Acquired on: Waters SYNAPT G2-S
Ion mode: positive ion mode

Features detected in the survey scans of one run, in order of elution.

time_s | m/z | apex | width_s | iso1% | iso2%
736 | 936.565 | 5.1e2 | 2 | - | -
736 | 925.682 | 3.2e2 | 2 | - | -
736 | 627.776 | 2.4e2 | 1 | - | -
737 | 591.267 | 4.5e2 | 4 | - | -
737 | 385.087 | 5.4e2 | 1 | - | -
737 | 379.323 | 2.7e2 | 3 | - | -
737 | 769.124 | 2.3e2 | 4 | - | -
737 | 760.470 | 4.0e2 | 2 | - | -
737 | 622.809 | 3.4e2 | 2 | - | -
737 | 954.708 | 3.2e2 | 12 | - | -
737 | 533.361 | 2.3e2 | 2 | - | -
738 | 557.457 | 3.1e2 | 2 | - | -
738 | 521.659 | 2.8e2 | 7 | - | -
738 | 237.244 | 2.3e2 | 4 | - | -
738 | 583.337 | 5.3e2 | 2 | - | -
738 | 644.500 | 5.2e2 | 1 | - | -
738 | 512.425 | 4.7e2 | 2 | - | -
738 | 301.162 | 3.7e2 | 7 | - | -
738 | 909.708 | 3.2e2 | 3 | 75 | -
738 | 366.158 | 3.2e2 | 7 | - | -
738 | 513.434 | 2.9e2 | 8 | - | -
738 | 1157.778 | 2.4e2 | 2 | - | -
738 | 1006.314 | 4.4e2 | 2 | - | -
738 | 1007.334 | 2.6e2 | 2 | - | -
738 | 927.719 | 3.1e2 | 2 | - | -
738 | 323.103 | 3.1e2 | 13 | - | -
738 | 561.408 | 2.9e2 | 9 | - | -
738 | 531.272 | 2.7e2 | 2 | - | -
738 | 393.328 | 4.0e2 | 12 | - | -
738 | 804.500 | 3.8e2 | 2 | - | -
738 | 453.300 | 3.6e2 | 7 | - | -
738 | 611.366 | 3.5e2 | 5 | - | -
738 | 927.703 | 3.2e2 | 6 | - | -
739 | 1035.376 | 5.1e2 | 5 | - | -
739 | 929.715 | 3.8e2 | 3 | - | -
739 | 371.348 | 3.1e2 | 3 | - | -
739 | 457.329 | 2.8e2 | 2 | - | -
739 | 195.146 | 3.4e2 | 2 | - | -
739 | 565.328 | 2.7e2 | 4 | - | -
739 | 511.204 | 2.4e2 | 4 | - | -
